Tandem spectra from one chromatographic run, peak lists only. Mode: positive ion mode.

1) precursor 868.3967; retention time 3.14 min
183.1492 = 17, 185.0877 = 32, 189.1228 = 19, 207.1111 = 21, 213.0886 = 45, 227.1013 = 31, 284.1228 = 25, 326.1706 = 30, 343.2071 = 19, 399.1500 = 23, 460.2014 = 100, 461.2015 = 38, 527.2500 = 21, 629.3225 = 20, 632.2551 = 23, 681.3083 = 18, 826.3800 = 19, 866.3439 = 52

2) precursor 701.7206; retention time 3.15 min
129.1026 = 33, 141.0984 = 36, 169.0966 = 72, 169.1381 = 22, 195.0770 = 33, 213.0843 = 31, 240.1320 = 46, 241.0800 = 47, 241.1378 = 21, 324.1192 = 17, 332.1430 = 26, 342.1275 = 100, 360.1392 = 17, 408.2202 = 18, 413.1644 = 46, 414.1664 = 19, 479.2591 = 24, 644.0090 = 22

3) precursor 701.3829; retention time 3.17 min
102.0562 = 36, 129.1017 = 42, 141.1011 = 30, 169.0970 = 96, 185.0910 = 29, 213.0838 = 32, 240.1342 = 81, 241.0813 = 32, 259.0918 = 20, 316.1198 = 22, 324.1198 = 20, 326.1680 = 24, 342.1274 = 100, 343.1319 = 23, 408.2225 = 29, 413.1649 = 40, 479.2562 = 47, 513.8126 = 26

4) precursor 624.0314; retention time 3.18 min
477.9874 = 6, 540.0045 = 13, 558.0161 = 5, 622.0286 = 100

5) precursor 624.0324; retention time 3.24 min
477.9885 = 5, 540.0054 = 12, 622.0284 = 100

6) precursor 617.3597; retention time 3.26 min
120.0795 = 40, 147.0789 = 24, 171.1107 = 28, 177.1012 = 34, 205.0985 = 20, 239.1066 = 21, 242.1562 = 18, 290.1158 = 19, 302.1709 = 38, 303.1755 = 24, 330.1633 = 30, 346.1617 = 26, 377.1449 = 27, 393.9814 = 22, 477.9928 = 28, 540.0077 = 95, 555.3568 = 20, 617.3602 = 100

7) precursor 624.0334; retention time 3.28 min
477.9867 = 5, 540.0052 = 13, 558.0173 = 5, 622.0287 = 100

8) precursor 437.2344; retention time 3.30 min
110.0712 = 12, 120.0785 = 13, 127.0885 = 9, 136.0745 = 9, 147.1121 = 8, 155.0827 = 11, 183.1469 = 10, 185.0913 = 11, 186.1262 = 8, 187.1064 = 8, 199.0742 = 10, 213.0883 = 8, 216.0620 = 9, 262.0697 = 9, 269.1717 = 8, 272.1371 = 13, 321.1445 = 8, 437.2344 = 100

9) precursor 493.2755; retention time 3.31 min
110.0717 = 53, 119.0481 = 35, 129.1012 = 41, 136.0755 = 42, 155.1165 = 34, 169.0947 = 41, 173.1276 = 64, 187.1423 = 31, 212.1012 = 25, 229.2007 = 31, 244.1320 = 25, 251.0689 = 40, 253.1705 = 25, 265.0848 = 62, 266.0955 = 28, 297.1544 = 26, 464.2481 = 25, 493.2805 = 100

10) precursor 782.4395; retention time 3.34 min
129.1001 = 12, 244.1249 = 27, 267.1737 = 11, 272.1577 = 14, 275.0683 = 11, 341.1796 = 100, 342.1335 = 22, 342.1807 = 33, 343.1959 = 11, 361.6997 = 10, 412.2208 = 23, 423.2015 = 13, 424.2498 = 12, 442.2548 = 12, 649.7841 = 11, 650.9614 = 10, 780.9050 = 15, 782.4439 = 14

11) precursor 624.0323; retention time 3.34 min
477.9883 = 5, 540.0056 = 12, 622.0289 = 100

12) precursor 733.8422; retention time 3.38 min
129.1002 = 13, 130.0862 = 14, 169.0967 = 16, 189.1175 = 11, 199.1055 = 11, 201.1155 = 12, 213.0916 = 16, 227.0648 = 27, 228.1037 = 12, 245.0774 = 22, 288.1216 = 11, 316.1137 = 100, 349.2075 = 18, 387.1508 = 52, 388.1609 = 10, 563.3406 = 12, 583.2213 = 12, 583.3314 = 11

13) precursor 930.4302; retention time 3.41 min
129.0989 = 18, 159.1115 = 20, 167.0813 = 16, 185.0883 = 26, 187.1092 = 25, 205.1181 = 100, 213.0856 = 47, 292.1255 = 15, 304.1883 = 18, 326.1682 = 46, 327.1715 = 17, 378.1624 = 13, 454.2253 = 26, 669.3303 = 15, 845.3821 = 19, 856.3748 = 18, 861.7135 = 27, 930.4423 = 24

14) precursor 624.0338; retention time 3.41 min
540.0051 = 12, 622.0286 = 100

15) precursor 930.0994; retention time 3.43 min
133.0562 = 18, 143.0775 = 18, 185.0909 = 27, 205.1178 = 100, 213.0861 = 62, 242.0892 = 15, 309.1531 = 18, 326.1625 = 27, 570.1350 = 14, 583.3022 = 15, 698.3575 = 17, 726.3231 = 24, 754.3777 = 19, 779.8597 = 17, 829.0829 = 15, 844.3698 = 17, 928.5102 = 15, 930.0936 = 23

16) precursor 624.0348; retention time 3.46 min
477.9884 = 5, 540.0053 = 12, 558.0165 = 4, 622.0286 = 100

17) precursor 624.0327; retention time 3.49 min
477.9877 = 4, 540.0065 = 12, 558.0161 = 5, 622.0286 = 100

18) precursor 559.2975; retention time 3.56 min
120.0773 = 26, 129.1011 = 36, 141.0993 = 32, 156.0737 = 34, 157.0994 = 24, 169.0946 = 26, 185.0935 = 26, 197.1274 = 39, 199.1089 = 32, 200.1361 = 100, 201.1210 = 57, 217.0750 = 25, 219.1350 = 24, 229.1143 = 33, 255.1446 = 31, 258.1494 = 24, 300.1623 = 25, 457.2517 = 27

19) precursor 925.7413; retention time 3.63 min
118.0848 = 21, 205.1160 = 100, 206.1189 = 24, 244.0889 = 21, 256.1354 = 24, 284.1206 = 36, 343.1928 = 30, 367.1581 = 21, 399.1540 = 34, 514.1757 = 27, 528.1859 = 39, 699.3521 = 20, 713.2707 = 21, 825.0370 = 24, 829.0372 = 26, 871.3638 = 26, 879.8989 = 30, 880.3975 = 31

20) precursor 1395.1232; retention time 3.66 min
436.2116 = 24, 454.2087 = 32, 454.2402 = 20, 499.1320 = 20, 546.2267 = 24, 568.2698 = 21, 818.3903 = 20, 826.3334 = 25, 1030.4907 = 36, 1031.4736 = 25, 1243.5002 = 22, 1243.5415 = 35, 1292.5466 = 29, 1293.0565 = 32, 1293.5664 = 28, 1294.0698 = 21, 1386.0659 = 25, 1395.1213 = 100

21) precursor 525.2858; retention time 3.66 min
110.0720 = 11, 120.0801 = 12, 129.1028 = 15, 156.0720 = 11, 169.1329 = 8, 182.0789 = 9, 183.1102 = 11, 187.1391 = 12, 195.1113 = 11, 212.0930 = 12, 217.0804 = 7, 241.0758 = 10, 286.1343 = 7, 303.1595 = 8, 362.1894 = 7, 388.1942 = 10, 415.2175 = 8, 525.2871 = 100

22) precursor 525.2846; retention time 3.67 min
110.0702 = 18, 120.0809 = 17, 129.1028 = 19, 130.0466 = 17, 136.0734 = 19, 155.0897 = 11, 155.1166 = 12, 159.0791 = 25, 166.0876 = 12, 173.1295 = 13, 178.0812 = 12, 183.1460 = 17, 185.1293 = 12, 199.1788 = 12, 203.0695 = 11, 212.1039 = 20, 303.1600 = 11, 525.2883 = 100

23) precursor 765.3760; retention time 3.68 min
182.0778 = 23, 185.0905 = 29, 201.1176 = 33, 254.1508 = 28, 302.1464 = 20, 341.1831 = 28, 407.1896 = 100, 408.1928 = 23, 411.1455 = 19, 455.2466 = 21, 463.2336 = 19, 489.2192 = 24, 494.2297 = 23, 495.2388 = 21, 538.2188 = 20, 616.3026 = 21, 622.0300 = 21, 765.3794 = 45

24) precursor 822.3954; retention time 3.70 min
118.0843 = 13, 155.0823 = 19, 228.1367 = 16, 259.1006 = 13, 311.1790 = 13, 339.1889 = 14, 343.1807 = 12, 361.1841 = 12, 389.1830 = 13, 398.2009 = 25, 407.1898 = 100, 408.1931 = 18, 416.2003 = 17, 444.2058 = 12, 494.2209 = 37, 571.2816 = 12, 667.2557 = 12, 822.3944 = 26

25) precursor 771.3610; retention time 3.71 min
126.0548 = 28, 157.0960 = 28, 182.0835 = 24, 185.1630 = 100, 213.1603 = 47, 215.1337 = 45, 244.1294 = 39, 295.1371 = 25, 298.1525 = 25, 357.1855 = 25, 401.1885 = 24, 425.2310 = 31, 478.1265 = 23, 544.2611 = 24, 584.2689 = 29, 643.2396 = 26, 655.7896 = 23, 717.4116 = 27

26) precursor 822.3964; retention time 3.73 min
118.0892 = 17, 185.1238 = 16, 197.1252 = 17, 213.0826 = 18, 266.1450 = 16, 274.1475 = 18, 332.1765 = 16, 345.1354 = 17, 363.1635 = 16, 407.1899 = 100, 408.1932 = 32, 444.2053 = 16, 494.2214 = 30, 571.2896 = 25, 592.3063 = 16, 662.3294 = 20, 717.3450 = 23, 822.3965 = 21

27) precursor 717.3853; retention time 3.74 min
129.1037 = 24, 136.0727 = 31, 155.0830 = 23, 171.0795 = 23, 173.0931 = 23, 195.0741 = 25, 198.1230 = 38, 201.1194 = 23, 226.1173 = 100, 229.1549 = 22, 246.0710 = 23, 340.1642 = 31, 429.2047 = 24, 460.2300 = 34, 480.2089 = 28, 505.2445 = 86, 506.2413 = 23, 714.3412 = 32

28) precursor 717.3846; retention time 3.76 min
129.1016 = 45, 162.0207 = 26, 189.0848 = 22, 198.1222 = 24, 203.0630 = 22, 226.1181 = 100, 262.1440 = 22, 282.1058 = 28, 314.1317 = 21, 323.1021 = 24, 340.1591 = 45, 343.1547 = 22, 368.1555 = 35, 408.1827 = 23, 421.2130 = 23, 505.2372 = 99, 506.2366 = 40, 697.3379 = 22

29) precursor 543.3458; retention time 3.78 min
110.0711 = 41, 120.0804 = 53, 129.1003 = 49, 130.0484 = 42, 136.0750 = 47, 143.1186 = 40, 147.0765 = 100, 147.1100 = 26, 171.1112 = 29, 173.1280 = 34, 183.1441 = 29, 185.0911 = 25, 199.1802 = 85, 227.1772 = 46, 260.1602 = 53, 284.1960 = 66, 369.2774 = 26, 397.2748 = 26

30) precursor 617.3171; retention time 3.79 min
129.1023 = 71, 136.0731 = 48, 141.0965 = 44, 173.1298 = 50, 185.0892 = 100, 187.1477 = 55, 199.1166 = 40, 201.1214 = 43, 228.1319 = 43, 243.1316 = 50, 260.0864 = 45, 327.1705 = 46, 373.1739 = 45, 466.2366 = 41, 477.9825 = 92, 482.2695 = 40, 501.2527 = 71, 539.9996 = 64

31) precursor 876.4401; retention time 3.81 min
157.0984 = 28, 187.1065 = 30, 201.1242 = 29, 228.1012 = 24, 425.2020 = 36, 470.1873 = 28, 471.1887 = 25, 488.2127 = 24, 500.2442 = 47, 503.2812 = 48, 565.2723 = 28, 573.2939 = 58, 583.2871 = 66, 601.2856 = 25, 629.2502 = 27, 685.9172 = 24, 858.4390 = 59, 876.4387 = 100

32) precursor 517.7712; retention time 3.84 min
120.0796 = 47, 127.0879 = 83, 129.1014 = 46, 136.0740 = 31, 147.1114 = 32, 155.0796 = 100, 155.1190 = 31, 169.0594 = 27, 169.1348 = 27, 173.1283 = 52, 185.1255 = 28, 199.1719 = 26, 226.1180 = 30, 226.1544 = 35, 254.1509 = 26, 294.1547 = 27, 373.2250 = 37, 471.2669 = 26

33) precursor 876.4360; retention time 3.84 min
171.0771 = 26, 231.0870 = 33, 252.1359 = 26, 258.1030 = 24, 287.1374 = 28, 311.1655 = 25, 385.2142 = 25, 416.2038 = 28, 431.1830 = 27, 485.2867 = 27, 489.2064 = 33, 503.2845 = 25, 583.2746 = 34, 627.7732 = 30, 688.3544 = 39, 745.3298 = 26, 858.4122 = 31, 876.4429 = 100

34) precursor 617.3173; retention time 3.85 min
110.0707 = 38, 129.1002 = 69, 136.0764 = 34, 159.0751 = 48, 173.1246 = 33, 185.0879 = 60, 189.0865 = 32, 203.0666 = 41, 209.0913 = 34, 217.0802 = 38, 228.1324 = 37, 245.0704 = 52, 260.0853 = 40, 330.1203 = 35, 475.9958 = 31, 501.2636 = 46, 540.0049 = 100, 558.0157 = 32

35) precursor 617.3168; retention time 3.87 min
109.0285 = 37, 110.0726 = 44, 120.0809 = 39, 129.1006 = 62, 143.0803 = 33, 156.0805 = 44, 169.0946 = 39, 195.0831 = 34, 200.1352 = 38, 217.0764 = 36, 226.1156 = 36, 315.1626 = 32, 316.1229 = 37, 351.9478 = 36, 393.9659 = 40, 501.2559 = 41, 540.0049 = 100, 558.0148 = 35

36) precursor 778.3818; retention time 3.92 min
133.0600 = 32, 143.1183 = 29, 181.0571 = 30, 187.0694 = 30, 201.0807 = 37, 216.1370 = 29, 227.0624 = 50, 230.1167 = 32, 242.1172 = 28, 245.0763 = 58, 246.0758 = 39, 258.1057 = 48, 286.1007 = 38, 316.1112 = 100, 326.1879 = 28, 385.1746 = 33, 387.1482 = 79, 569.2942 = 31

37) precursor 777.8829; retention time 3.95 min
129.1014 = 17, 141.1013 = 18, 171.1122 = 23, 173.0913 = 19, 187.0696 = 21, 189.0848 = 19, 201.0863 = 18, 217.0835 = 23, 226.0818 = 19, 227.0647 = 74, 228.0718 = 19, 244.0915 = 21, 245.0759 = 36, 288.1177 = 27, 304.1195 = 21, 316.1136 = 80, 317.1101 = 32, 387.1490 = 100

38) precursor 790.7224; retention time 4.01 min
136.0792 = 29, 187.1443 = 100, 215.1354 = 40, 217.0911 = 50, 221.1071 = 37, 239.1215 = 29, 245.0778 = 36, 284.1300 = 33, 288.1104 = 37, 387.1488 = 43, 469.1896 = 36, 501.2504 = 31, 520.2182 = 33, 686.3394 = 29, 713.6346 = 29, 753.3734 = 34, 763.4186 = 28, 788.3464 = 30

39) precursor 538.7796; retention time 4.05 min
110.0711 = 35, 120.0793 = 80, 129.1013 = 100, 146.0622 = 35, 174.0569 = 31, 187.1421 = 30, 213.0910 = 28, 215.1024 = 30, 216.1346 = 32, 217.0800 = 44, 226.1164 = 35, 235.1079 = 28, 240.1299 = 30, 241.1339 = 28, 243.1273 = 31, 244.1251 = 26, 245.0804 = 22, 346.1263 = 26

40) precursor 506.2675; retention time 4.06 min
110.0727 = 6, 129.1011 = 8, 166.0886 = 5, 187.1407 = 4, 197.1288 = 5, 213.0854 = 6, 255.0638 = 100, 256.0673 = 36, 257.0715 = 12

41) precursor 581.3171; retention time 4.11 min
110.0711 = 45, 120.0808 = 39, 127.0865 = 40, 129.1018 = 47, 130.0516 = 24, 155.0786 = 100, 185.1664 = 28, 204.1334 = 28, 217.1355 = 38, 238.1171 = 25, 240.1356 = 36, 251.1509 = 24, 284.1345 = 25, 302.1519 = 36, 354.2081 = 24, 373.1824 = 27, 456.2616 = 25, 578.8150 = 43

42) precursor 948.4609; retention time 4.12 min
133.0650 = 16, 143.1175 = 16, 187.0748 = 18, 215.0984 = 17, 227.0658 = 31, 245.0748 = 50, 288.1164 = 26, 301.1509 = 27, 316.1139 = 79, 316.1521 = 17, 317.1109 = 27, 369.1421 = 16, 387.1498 = 100, 388.1547 = 30, 392.1565 = 15, 488.2176 = 18, 597.1982 = 17, 945.9736 = 16

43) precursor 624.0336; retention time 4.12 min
477.9887 = 6, 540.0063 = 14, 558.0132 = 5, 622.0290 = 100

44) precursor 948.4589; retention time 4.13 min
129.1039 = 12, 133.0604 = 12, 227.0648 = 39, 245.0722 = 22, 258.1064 = 13, 271.1342 = 12, 288.1223 = 14, 301.1496 = 23, 316.1146 = 100, 344.1641 = 12, 387.1467 = 59, 388.1515 = 15, 486.2081 = 11, 555.2952 = 13, 603.3321 = 11, 815.3708 = 11, 864.4071 = 12, 948.4594 = 16

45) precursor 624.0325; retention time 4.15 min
477.9880 = 5, 540.0031 = 12, 622.0289 = 100

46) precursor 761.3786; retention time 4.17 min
129.1012 = 36, 133.0606 = 42, 159.0752 = 26, 171.1104 = 23, 187.0712 = 22, 187.1075 = 26, 189.0850 = 30, 227.0669 = 77, 240.1352 = 25, 245.0773 = 33, 258.1069 = 24, 270.1028 = 19, 284.1205 = 22, 286.1022 = 22, 288.1180 = 40, 301.1485 = 20, 316.1122 = 100, 387.1516 = 37

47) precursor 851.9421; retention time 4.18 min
136.0740 = 9, 159.1136 = 10, 181.0977 = 5, 182.0811 = 9, 187.1052 = 19, 188.1116 = 5, 226.1547 = 6, 228.0621 = 6, 229.1150 = 6, 279.1325 = 100, 280.1364 = 23, 286.1730 = 9, 390.1644 = 9, 408.1730 = 5, 496.7844 = 5, 506.2611 = 6, 509.2901 = 6, 851.9465 = 6

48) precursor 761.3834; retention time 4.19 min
102.0549 = 23, 129.1018 = 54, 133.0602 = 38, 143.1177 = 28, 171.1121 = 20, 187.0675 = 19, 217.0799 = 35, 227.0650 = 89, 245.0744 = 38, 286.1046 = 28, 288.1181 = 40, 316.1129 = 100, 317.1148 = 25, 369.1343 = 17, 387.1497 = 61, 388.1508 = 19, 686.3410 = 17, 700.3425 = 25

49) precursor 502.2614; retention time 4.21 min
110.0673 = 12, 120.0781 = 10, 129.1015 = 15, 132.1033 = 9, 136.0760 = 14, 143.1171 = 13, 158.0929 = 9, 183.0719 = 15, 186.0862 = 9, 197.1259 = 9, 213.0802 = 10, 229.1526 = 13, 235.1198 = 9, 244.1301 = 17, 255.0633 = 100, 256.0695 = 25, 301.1340 = 10, 416.1196 = 8

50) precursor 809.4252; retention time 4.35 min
110.0684 = 28, 156.0787 = 33, 159.1117 = 56, 187.1066 = 100, 233.1282 = 33, 261.1215 = 41, 286.1708 = 52, 292.1969 = 30, 455.2543 = 40, 456.2416 = 33, 501.2522 = 77, 540.7931 = 28, 556.3059 = 32, 571.2946 = 27, 589.8135 = 29, 678.3463 = 27, 741.3986 = 38, 809.4279 = 47

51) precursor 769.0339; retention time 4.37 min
120.0797 = 32, 133.0602 = 38, 187.1043 = 16, 205.0889 = 17, 215.1382 = 21, 220.0897 = 18, 235.1060 = 100, 236.1099 = 23, 242.1490 = 28, 259.1024 = 19, 263.1001 = 23, 286.1121 = 26, 313.1046 = 17, 351.2137 = 16, 364.1501 = 23, 588.3118 = 16, 669.3433 = 18, 767.3830 = 18

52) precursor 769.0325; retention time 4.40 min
110.0700 = 22, 133.0587 = 30, 171.0776 = 25, 185.0523 = 26, 185.0871 = 23, 199.1016 = 24, 202.0792 = 23, 203.0676 = 23, 221.0882 = 23, 235.1053 = 100, 236.1086 = 32, 297.1551 = 23, 299.1688 = 26, 365.1827 = 27, 545.2582 = 23, 565.2109 = 26, 622.0270 = 24, 650.8496 = 28

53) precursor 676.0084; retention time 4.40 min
110.0713 = 27, 129.1021 = 100, 132.1005 = 29, 171.0782 = 35, 199.1797 = 30, 212.1035 = 28, 223.1546 = 36, 229.1223 = 48, 233.1506 = 40, 251.1517 = 29, 286.1725 = 32, 383.2689 = 24, 451.2169 = 23, 456.2458 = 23, 480.2296 = 23, 530.2429 = 27, 617.7951 = 24, 626.7980 = 23

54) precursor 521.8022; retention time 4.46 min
120.0811 = 47, 121.0842 = 17, 129.0999 = 29, 139.0990 = 20, 143.1166 = 27, 156.0788 = 24, 157.0953 = 24, 171.1094 = 32, 185.0881 = 32, 212.0967 = 17, 249.0980 = 20, 255.1438 = 18, 263.1403 = 20, 271.0604 = 100, 272.0606 = 30, 296.1655 = 18, 313.1919 = 19, 329.1935 = 17

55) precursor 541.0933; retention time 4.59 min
104.0536 = 22, 120.0791 = 35, 129.1004 = 80, 130.0887 = 16, 130.1079 = 16, 147.1096 = 24, 157.1344 = 17, 184.1555 = 18, 185.1225 = 16, 229.1540 = 19, 244.1279 = 16, 271.0593 = 17, 293.0397 = 100, 294.0427 = 18, 318.1845 = 17, 455.0924 = 18, 456.0901 = 23, 541.0890 = 25

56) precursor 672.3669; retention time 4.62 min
110.0733 = 37, 120.0815 = 41, 129.1015 = 43, 157.0961 = 33, 157.1322 = 33, 173.1251 = 100, 183.1492 = 44, 201.1231 = 76, 211.1435 = 30, 215.1378 = 27, 240.1342 = 27, 243.1332 = 35, 258.1432 = 70, 330.1516 = 28, 345.1692 = 66, 367.1872 = 27, 500.2821 = 41, 573.2601 = 28

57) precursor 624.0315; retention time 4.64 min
477.9876 = 5, 540.0056 = 13, 558.0179 = 4, 622.0286 = 100

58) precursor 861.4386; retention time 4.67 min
129.1022 = 15, 158.0927 = 21, 182.0793 = 19, 187.1047 = 13, 209.0923 = 13, 226.1139 = 13, 226.1582 = 13, 228.1269 = 12, 237.1262 = 13, 240.1390 = 14, 279.1324 = 100, 280.1348 = 21, 316.1401 = 13, 364.1815 = 14, 408.1901 = 14, 437.1946 = 15, 501.2390 = 13, 621.3468 = 17

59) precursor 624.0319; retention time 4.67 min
540.0037 = 13, 558.0140 = 4, 622.0289 = 100

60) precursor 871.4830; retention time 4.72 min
243.1090 = 100, 312.1275 = 53, 316.1848 = 30, 330.1415 = 56, 344.1580 = 27, 357.1734 = 26, 425.2170 = 72, 443.2262 = 54, 556.3105 = 37, 580.3167 = 29, 625.3275 = 29, 626.3153 = 44, 627.3264 = 30, 643.3356 = 73, 644.3428 = 46, 651.3404 = 35, 651.8435 = 27, 871.4709 = 60

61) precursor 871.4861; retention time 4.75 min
201.1217 = 23, 229.1559 = 31, 243.1040 = 55, 258.1119 = 22, 311.1682 = 19, 312.1282 = 56, 316.1816 = 25, 330.1429 = 40, 425.2130 = 62, 426.2087 = 42, 443.2206 = 29, 556.3074 = 35, 602.8199 = 27, 625.3334 = 49, 626.3264 = 36, 643.3397 = 100, 644.3444 = 21, 871.4814 = 75

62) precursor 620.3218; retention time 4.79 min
129.1011 = 7, 269.9350 = 6, 289.9409 = 7, 329.9614 = 7, 331.9542 = 11, 333.9505 = 7, 351.9604 = 6, 353.9534 = 7, 393.9693 = 32, 413.9765 = 17, 415.9710 = 12, 455.9836 = 21, 457.9805 = 11, 475.9915 = 26, 477.9880 = 50, 540.0037 = 100, 541.0094 = 12, 558.0161 = 49

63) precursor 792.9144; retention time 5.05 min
126.0213 = 47, 148.0031 = 29, 337.2500 = 44, 355.2591 = 25, 462.2613 = 88, 463.2702 = 18, 480.2760 = 100, 481.2823 = 18, 498.2877 = 12, 500.2107 = 63, 501.2103 = 27, 518.2229 = 52, 519.2217 = 25, 520.2580 = 19, 536.2331 = 38, 537.2283 = 15, 538.2752 = 28, 643.2338 = 14

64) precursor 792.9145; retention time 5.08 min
126.0215 = 51, 161.1310 = 16, 337.2510 = 40, 338.2593 = 19, 355.2598 = 22, 462.2624 = 84, 463.2697 = 21, 480.2755 = 100, 481.2794 = 34, 498.2814 = 19, 500.2094 = 52, 501.2205 = 17, 502.2520 = 24, 518.2229 = 45, 519.2220 = 19, 520.2635 = 17, 536.2298 = 38, 538.2783 = 33

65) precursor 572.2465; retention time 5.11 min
184.0726 = 28, 480.2706 = 19, 504.1798 = 25, 516.1927 = 66, 517.1870 = 18, 518.1804 = 20, 518.2278 = 25, 534.1938 = 50, 535.1975 = 23, 536.2025 = 24, 536.2202 = 36, 537.2326 = 18, 552.2059 = 76, 553.2068 = 25, 554.2405 = 100, 555.2457 = 38, 556.2207 = 29, 570.2123 = 19

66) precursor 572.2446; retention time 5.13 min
173.1270 = 13, 184.0708 = 16, 365.6883 = 12, 425.1967 = 13, 462.2594 = 13, 516.1871 = 46, 517.1856 = 20, 534.1910 = 62, 535.1972 = 24, 536.2299 = 36, 552.2100 = 68, 553.2081 = 27, 554.2386 = 100, 554.7366 = 16, 555.2485 = 23, 556.2074 = 14, 556.2402 = 12, 572.2449 = 26

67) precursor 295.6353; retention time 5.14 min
95.8805 = 10, 105.0712 = 11, 107.0837 = 17, 163.9663 = 100, 167.0674 = 11, 167.1291 = 11, 169.0969 = 14, 179.9608 = 10, 181.9783 = 66, 199.1337 = 11, 199.9929 = 19, 212.9834 = 10, 219.9906 = 11, 227.1892 = 10, 230.0902 = 11, 233.0917 = 10, 281.1979 = 11, 293.2283 = 11

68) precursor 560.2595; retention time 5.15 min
120.0772 = 13, 183.1131 = 13, 195.1141 = 12, 240.1357 = 13, 504.2109 = 15, 512.2444 = 16, 522.2310 = 29, 523.2285 = 14, 524.2343 = 14, 525.2425 = 13, 534.1885 = 18, 535.2099 = 25, 540.2349 = 18, 544.2042 = 12, 552.2363 = 20, 554.2339 = 14, 558.2425 = 51, 560.2596 = 100

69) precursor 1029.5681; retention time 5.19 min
126.0219 = 11, 335.2353 = 19, 337.2519 = 7, 353.2467 = 11, 371.2534 = 7, 460.2498 = 26, 461.2545 = 5, 462.2645 = 26, 478.2618 = 42, 479.2649 = 20, 480.2754 = 53, 481.2817 = 14, 482.2767 = 5, 496.2707 = 100, 497.2729 = 32, 498.2801 = 16, 514.2792 = 40, 515.2828 = 13

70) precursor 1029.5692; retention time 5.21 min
126.0220 = 11, 335.2360 = 14, 337.2471 = 8, 353.2486 = 9, 460.2498 = 21, 461.2525 = 11, 462.2645 = 25, 463.2700 = 14, 478.2596 = 48, 479.2656 = 15, 480.2762 = 57, 481.2848 = 17, 496.2712 = 100, 497.2741 = 33, 498.2797 = 19, 499.2937 = 8, 514.2811 = 39, 515.2789 = 18

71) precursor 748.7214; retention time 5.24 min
129.1036 = 41, 166.0843 = 25, 185.1637 = 100, 186.1668 = 27, 213.1593 = 50, 214.1593 = 29, 242.1485 = 41, 243.1344 = 37, 310.1352 = 24, 340.2026 = 35, 371.1934 = 26, 407.1894 = 46, 440.2419 = 22, 454.3111 = 22, 519.2239 = 21, 552.2797 = 26, 581.3129 = 21, 746.3869 = 26

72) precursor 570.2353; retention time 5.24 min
123.1179 = 16, 129.1000 = 20, 155.0872 = 16, 340.1527 = 16, 343.1640 = 16, 344.1658 = 20, 466.2338 = 24, 468.2385 = 20, 484.2248 = 18, 516.1884 = 29, 518.2256 = 20, 534.2026 = 16, 538.2321 = 17, 552.2282 = 100, 553.2209 = 55, 554.2383 = 59, 561.2103 = 20, 570.2390 = 28

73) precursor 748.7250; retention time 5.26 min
127.0525 = 32, 129.1032 = 27, 185.1658 = 100, 213.1599 = 53, 214.1567 = 38, 227.1740 = 35, 242.1095 = 30, 242.1512 = 42, 243.1413 = 27, 244.1351 = 27, 301.1491 = 29, 326.2357 = 37, 371.1876 = 65, 407.1937 = 58, 484.2685 = 36, 554.2406 = 28, 560.2366 = 26, 746.3793 = 74

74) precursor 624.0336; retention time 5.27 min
477.9890 = 5, 540.0065 = 15, 558.0148 = 4, 622.0292 = 100

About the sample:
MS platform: maXis
Preparation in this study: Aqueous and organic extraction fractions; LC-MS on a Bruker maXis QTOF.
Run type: pooled QC
Dataset: Mouse dataset
Accession: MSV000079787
